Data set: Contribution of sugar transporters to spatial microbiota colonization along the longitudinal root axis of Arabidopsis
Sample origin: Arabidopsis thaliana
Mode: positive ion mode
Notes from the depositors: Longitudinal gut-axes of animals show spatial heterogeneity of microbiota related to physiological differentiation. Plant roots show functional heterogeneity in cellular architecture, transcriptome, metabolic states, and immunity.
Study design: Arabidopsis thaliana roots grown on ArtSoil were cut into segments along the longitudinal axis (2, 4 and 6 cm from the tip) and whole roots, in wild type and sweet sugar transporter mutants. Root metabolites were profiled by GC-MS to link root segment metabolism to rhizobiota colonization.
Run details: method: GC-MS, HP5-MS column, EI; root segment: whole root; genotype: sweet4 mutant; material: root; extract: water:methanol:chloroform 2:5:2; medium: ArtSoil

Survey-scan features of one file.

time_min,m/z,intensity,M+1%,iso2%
13.56,118.0,4.7e3,-,-
13.56,89.0,4.4e3,-,-
13.56,153.0,4.2e3,-,-
13.56,190.1,4.1e3,-,-
13.56,329.1,3.7e3,-,-
13.56,90.0,3.7e3,-,-
13.56,161.0,2.8e3,-,-
13.56,276.1,2.5e3,-,-
13.56,168.0,2.4e3,-,-
13.57,231.1,1.3e4,-,-
13.57,99.0,4.8e3,-,-
13.57,119.0,4.6e3,-,-
13.57,105.0,4.6e3,-,-
13.57,175.0,4.1e3,-,-
13.57,151.0,3.4e3,-,-
13.57,91.0,3.3e3,-,-
13.57,239.0,2.7e3,-,-
13.57,185.0,2.3e3,-,-
13.57,201.0,2.3e3,-,-
13.57,260.0,2.2e3,-,-
13.57,346.1,4.1e3,-,-
13.57,177.0,3.9e3,-,-
13.57,243.1,1.2e4,-,-
13.57,143.0,1.0e4,-,-
13.57,345.1,7.5e3,-,-
13.57,163.0,5.9e3,-,-
13.57,317.1,5.8e3,-,-
13.57,319.1,4.9e3,-,-
13.57,255.0,4.6e3,-,-
13.57,215.0,4.4e3,-,-
13.57,271.1,3.6e3,-,-
13.57,270.1,2.3e3,-,-
13.58,169.0,1.2e4,20,-
13.58,331.1,7.1e3,-,-
13.58,318.1,5.6e3,-,-
13.58,81.0,3.8e3,-,-
13.58,332.1,3.0e3,-,-
13.58,435.2,2.9e3,42,24
13.58,253.0,4.9e3,-,-
13.59,392.1,2.3e3,-,-
13.62,277.1,3.3e3,-,-
13.62,333.1,5.0e3,31,18
13.63,204.1,7.6e3,-,-
13.67,332.1,2.4e3,-,-
13.68,317.1,7.7e3,27,22
13.68,201.1,5.5e3,-,-
13.68,152.0,2.6e3,-,-
13.69,221.0,1.1e4,23,13
13.69,251.1,8.4e3,29,29
13.69,140.0,4.0e3,-,-
13.69,104.0,3.6e3,-,-
13.69,310.0,2.9e3,30,30
13.69,97.0,2.6e3,-,-
13.69,193.1,2.4e3,-,-
13.69,220.1,3.0e3,-,-
13.69,257.1,1.3e4,27,-
13.69,247.1,8.0e3,23,-
13.70,188.1,9.4e3,-,-
13.70,356.1,2.7e3,37,27
13.73,174.0,2.4e3,-,-
13.74,276.1,2.9e3,-,-
13.74,331.0,2.9e3,-,-
13.74,307.1,6.9e3,28,-
13.74,205.1,6.9e3,-,-
13.74,277.1,4.2e3,-,-
13.75,305.1,6.6e3,-,-
13.75,189.0,6.6e3,-,-
13.75,333.1,5.2e3,33,20
13.75,306.1,2.6e3,-,-
13.80,118.0,5.7e3,-,-
13.80,309.0,2.9e3,30,14
13.80,280.1,3.3e3,-,-
13.82,77.0,1.9e4,-,-
13.82,93.0,5.2e3,-,-
13.82,119.1,2.9e3,-,-
13.82,121.0,1.6e4,11,-
13.82,120.0,1.5e4,-,-
13.83,214.1,2.0e4,22,-
13.83,94.0,3.7e3,-,-
13.83,65.0,3.7e3,-,-
13.83,91.0,6.1e3,-,-
13.83,107.0,2.9e3,-,-
13.84,116.0,3.9e3,-,-
13.84,68.0,2.5e3,-,-
13.84,228.1,2.4e3,-,-
13.84,133.0,1.3e4,-,-
13.84,218.1,5.9e3,-,-
13.84,191.0,5.1e3,-,-
13.84,146.1,3.7e3,-,-
13.84,154.0,3.6e3,-,-
13.84,186.0,3.1e3,-,-
13.84,307.1,3.0e3,34,-
13.84,216.0,2.8e3,-,-
13.84,173.0,2.5e3,-,-
13.84,272.1,2.3e3,-,-
13.84,182.0,2.3e3,-,-
13.84,188.0,2.2e3,-,-
13.85,258.1,1.3e4,26,14
13.85,172.1,8.0e3,-,-
13.85,129.0,7.3e3,-,-
13.85,115.0,5.0e3,-,-
13.85,156.0,4.7e3,-,-
13.85,89.0,4.4e3,-,-
13.85,82.0,3.8e3,-,-
13.85,219.0,3.7e3,-,-
13.85,451.3,3.5e3,46,23
13.85,346.1,3.4e3,-,-
13.85,200.0,2.7e3,-,-
13.85,174.1,2.2e3,-,-
13.85,392.2,1.5e4,31,17
13.85,276.1,6.5e3,28,15
13.85,227.1,2.9e3,-,-
13.85,256.1,2.3e3,-,-
13.85,302.1,1.1e4,28,14
13.86,189.0,3.7e3,-,-
13.87,254.0,2.2e3,-,-
13.87,255.1,3.3e3,-,-
13.87,372.1,2.7e3,40,20
13.88,155.0,4.6e3,-,-
13.88,145.0,2.5e3,-,-
13.89,207.0,1.7e4,22,15
13.89,325.0,5.9e3,36,-
13.89,296.0,2.5e3,-,-
13.89,401.0,1.4e4,41,25
13.89,267.0,8.1e3,31,18
13.89,295.1,7.4e3,-,-
13.89,459.0,6.1e3,46,-
13.89,475.0,5.9e3,44,-
13.89,326.9,3.8e3,-,-
13.89,265.0,2.4e3,-,-
13.89,415.0,3.7e3,35,28
13.89,489.1,2.6e3,-,-
13.90,146.1,3.7e3,-,-
13.92,270.0,3.9e3,31,-
13.92,305.1,3.6e3,35,-
13.92,227.0,2.9e3,-,-
13.93,246.1,5.6e3,27,14
13.93,299.0,5.5e3,24,15
13.93,230.0,2.9e3,-,-
13.93,315.1,2.9e3,34,-
13.93,387.1,2.3e3,-,-
13.95,392.1,2.6e3,37,-
13.96,370.1,3.1e3,34,17
13.96,193.0,5.1e3,18,-
13.96,343.0,2.3e3,35,-
13.97,142.1,4.4e3,-,-
13.97,174.0,2.5e3,-,-
13.98,218.1,5.3e3,-,-
13.99,157.0,5.6e3,-,-
13.99,256.1,3.3e3,-,-
14.00,292.1,5.1e3,-,-
14.00,117.0,1.2e4,-,-
14.00,141.0,3.0e3,-,-
14.01,333.1,1.1e4,34,23
14.01,67.0,9.1e3,-,-
14.01,219.1,4.8e3,-,-
14.01,201.0,2.7e3,-,-
14.01,169.0,2.6e3,-,-
14.01,246.0,2.2e3,-,-
14.01,133.0,2.0e4,-,-
14.01,221.1,1.9e4,24,14
14.01,129.0,1.8e4,-,-
14.01,231.1,1.6e4,21,17
14.01,285.0,9.9e3,26,26
14.01,143.0,8.6e3,-,-
14.01,185.0,7.4e3,20,17
14.01,115.0,7.1e3,-,-
14.01,301.1,6.9e3,28,-
14.01,72.1,6.8e3,-,-
14.01,189.0,5.1e3,-,-
14.01,116.0,4.3e3,-,-
14.01,245.0,4.2e3,-,-
14.01,163.0,4.2e3,-,-
14.01,171.0,3.6e3,-,-
14.01,99.0,3.1e3,-,-
14.01,111.0,3.0e3,-,-
14.01,331.1,2.9e3,-,-
14.01,135.0,2.5e3,-,-
14.01,119.0,2.5e3,-,-
14.01,392.1,2.4e3,-,-
14.01,139.0,2.4e3,-,-
14.01,291.0,2.4e3,-,-
14.01,217.1,1.5e4,-,-
14.01,319.1,8.7e3,36,22
14.01,303.1,8.6e3,28,-
14.01,229.1,8.3e3,27,-
14.01,207.0,6.8e3,20,-
14.01,215.0,6.0e3,-,-
14.01,190.0,4.2e3,-,-
14.02,244.0,2.8e3,-,-
14.07,242.1,2.9e3,-,-
14.08,285.2,2.0e4,25,7
14.08,160.1,5.0e3,-,-
14.08,201.1,2.5e3,-,-
14.09,117.0,2.0e4,-,-
14.09,132.0,8.8e3,-,-
14.09,129.0,8.2e3,-,-
14.09,145.0,5.0e3,-,-
14.09,218.1,6.6e3,-,-
14.09,204.1,5.2e3,-,-
14.10,217.1,2.0e4,-,-
14.10,191.0,4.9e3,-,-
14.10,224.1,4.6e3,-,-
14.11,118.1,7.0e3,-,-
14.11,209.1,4.9e3,-,-
14.11,231.1,3.3e3,-,-
14.11,119.0,2.5e3,-,-
14.12,333.1,1.2e4,32,15
14.12,292.1,1.1e4,28,17
14.12,219.1,4.7e3,-,-
14.12,305.1,4.7e3,29,-
14.20,174.1,2.3e3,-,-
14.21,160.0,3.1e3,-,-
14.26,379.2,3.3e3,39,-
14.28,102.0,2.5e3,-,-
14.28,117.0,1.3e4,-,-
14.28,119.0,2.7e3,-,-
14.28,332.1,2.5e3,-,-
14.28,228.0,2.4e3,-,-
14.28,186.0,2.3e3,-,-
14.28,226.0,2.3e3,-,-
14.28,145.0,2.3e3,-,-
14.29,217.1,1.8e4,-,-
14.29,103.1,1.6e4,13,-
14.29,89.0,1.2e4,-,-
14.29,231.1,1.1e4,-,-
14.29,189.0,8.4e3,-,-
14.29,204.1,7.9e3,-,-
14.29,191.0,7.1e3,-,-
14.29,172.1,6.5e3,-,-
14.29,116.0,6.5e3,-,-
14.29,218.1,6.1e3,-,-
14.29,176.0,5.5e3,-,-
14.29,72.0,5.3e3,-,-
14.29,200.1,4.3e3,-,-
14.29,156.0,4.0e3,-,-
14.29,163.0,3.9e3,-,-
14.29,288.1,3.6e3,-,-
14.29,261.1,3.6e3,-,-
14.29,258.0,3.3e3,-,-
14.29,215.1,3.3e3,-,-
14.29,230.1,3.3e3,-,-
14.29,216.0,3.1e3,-,-
14.29,190.0,3.1e3,-,-
14.29,132.0,2.9e3,-,-
14.29,203.0,2.7e3,-,-
14.29,135.0,2.6e3,-,-
14.29,233.0,2.4e3,-,-
14.29,99.0,2.2e3,-,-
14.29,143.0,1.0e4,-,-
14.29,205.1,7.7e3,-,-
14.29,101.0,7.3e3,-,-
14.29,134.0,5.7e3,-,-
14.29,214.1,4.2e3,-,-
14.29,264.0,3.6e3,-,-
14.29,244.1,3.5e3,-,-
14.29,232.1,3.5e3,-,-
14.29,272.1,2.4e3,-,-
14.29,118.0,2.3e3,-,-
14.30,128.0,2.6e3,-,-
14.30,113.0,2.4e3,-,-
14.32,275.1,3.7e3,30,-
14.33,211.0,2.6e3,24,-
14.33,160.0,2.5e3,-,-
14.33,319.1,3.1e3,34,-
14.35,246.1,2.1e4,-,-
14.35,257.1,5.5e3,-,-
14.35,220.0,2.6e3,-,-
14.35,347.1,4.7e3,33,18
14.37,264.1,1.6e4,23,14
14.37,279.1,4.3e3,29,-
14.37,192.0,2.5e3,-,-
14.38,242.0,3.2e3,-,-
14.39,281.0,4.4e3,29,20
14.39,295.1,3.4e3,-,-
14.39,221.1,1.1e4,26,15
14.39,219.0,5.8e3,-,-
14.39,271.1,4.9e3,-,-
14.39,159.0,3.8e3,-,-
14.39,83.0,3.0e3,-,-
14.39,247.1,1.0e4,-,-
14.40,335.1,1.2e4,30,-
14.40,243.1,5.9e3,-,-
14.40,345.1,2.9e3,-,-
14.40,333.1,2.4e3,-,-
14.41,307.1,3.5e3,35,21
14.43,156.0,8.1e3,-,-
14.43,406.1,5.0e3,-,-
14.43,248.9,2.5e3,-,-
14.43,327.0,1.3e4,33,23
14.43,405.1,1.1e4,-,-
14.43,343.0,3.4e3,34,-
14.43,407.1,2.7e3,24,10
14.43,253.0,2.4e3,26,-
14.44,202.0,2.5e3,-,-
14.44,213.1,1.7e4,21,-
14.44,84.0,3.4e3,-,-
14.44,187.0,2.2e3,-,-
14.45,227.1,4.4e3,-,-
14.46,241.0,2.3e3,-,-
14.48,179.0,2.5e3,-,-
14.51,157.0,1.7e4,16,-
14.51,245.1,7.0e3,-,-
14.51,246.1,3.8e3,-,-
14.51,316.1,1.3e4,26,-
14.53,143.0,5.5e3,-,-
14.53,303.1,2.3e3,-,-
14.53,87.0,2.3e3,-,-
14.53,134.0,7.2e3,-,-
14.53,175.0,6.6e3,-,-
14.53,174.0,5.2e3,-,-
14.53,84.0,4.8e3,-,-
14.53,330.1,4.0e3,-,-
14.53,235.1,3.4e3,25,17
14.53,214.1,3.2e3,-,-
14.53,204.1,1.9e4,-,-
14.53,172.1,1.8e4,-,-
14.53,89.0,1.3e4,13,-
14.53,263.1,1.3e4,-,-
14.53,201.1,1.3e4,-,-
14.53,231.1,1.0e4,-,-
14.53,190.0,9.5e3,-,-
14.53,202.1,9.5e3,-,-
14.53,291.1,9.3e3,-,-
14.53,221.1,7.2e3,-,-
14.53,262.1,6.5e3,-,-
14.53,334.1,6.5e3,-,-
14.53,256.1,5.9e3,-,-
14.53,163.0,5.9e3,-,-
14.53,203.1,5.6e3,-,-
14.53,244.1,5.3e3,-,-
14.53,276.1,4.6e3,-,-
14.53,242.1,4.4e3,-,-
14.53,114.0,4.3e3,-,-
14.53,264.1,3.9e3,-,-
14.53,318.1,3.7e3,-,-
14.53,232.1,3.6e3,-,-
14.53,260.1,3.0e3,-,-
14.53,265.1,2.2e3,-,-
14.54,191.1,2.0e4,18,13
14.54,129.0,1.8e4,-,-
14.54,335.1,1.4e4,35,20
14.54,72.1,6.7e3,-,-
14.54,230.1,4.9e3,-,-
14.54,177.0,4.5e3,21,-
14.54,288.1,4.0e3,-,-
14.54,145.0,3.5e3,-,-
14.54,302.1,3.2e3,-,-
14.54,350.1,3.1e3,38,-
14.54,233.0,2.4e3,-,-
14.54,161.0,2.4e3,-,-
14.58,436.2,2.6e3,-,-
14.58,81.0,2.3e3,-,-
14.59,276.1,1.2e4,-,-
14.59,345.1,5.3e3,-,-
14.59,301.1,5.0e3,-,-
14.59,220.1,1.4e4,-,-
14.59,365.2,1.2e4,-,-
14.59,221.1,8.7e3,-,-
14.59,163.0,5.3e3,17,-
14.59,271.1,4.7e3,-,-
14.59,113.0,4.2e3,-,-
14.59,375.1,4.1e3,-,-
14.59,233.1,3.8e3,-,-
14.59,177.0,3.1e3,-,-
14.59,61.0,2.4e3,-,-
14.59,159.0,1.3e4,-,-
14.59,229.1,9.7e3,-,-
14.59,215.1,8.0e3,-,-
14.59,435.2,6.9e3,-,-
14.59,230.1,6.9e3,-,-
14.59,85.0,4.9e3,-,-
14.59,145.0,4.7e3,-,-
14.59,361.1,4.3e3,36,20
14.59,169.0,3.8e3,-,-
14.59,321.1,3.7e3,30,14
14.59,466.2,3.7e3,50,26
14.59,161.0,3.4e3,-,-
14.59,87.0,3.1e3,-,-
14.59,208.0,3.1e3,-,-
14.59,406.1,2.8e3,-,-
14.59,197.0,2.8e3,-,-
14.59,222.0,2.5e3,-,-
14.59,227.0,2.5e3,-,-
14.59,348.1,2.2e3,-,-
14.60,72.1,1.9e4,-,-
14.60,101.0,1.6e4,-,-
14.60,132.0,1.5e4,-,-
14.60,116.0,1.5e4,-,-
14.60,99.0,1.4e4,-,-
14.60,259.1,1.4e4,-,-
14.60,335.2,1.2e4,-,-
14.60,143.0,1.2e4,-,-
14.60,203.1,1.1e4,-,-
14.60,246.1,1.1e4,-,-
14.60,115.0,1.1e4,-,-
14.60,158.0,1.1e4,-,-
14.60,175.0,1.0e4,-,-
14.60,303.1,1.0e4,-,-
14.60,302.1,7.4e3,-,-
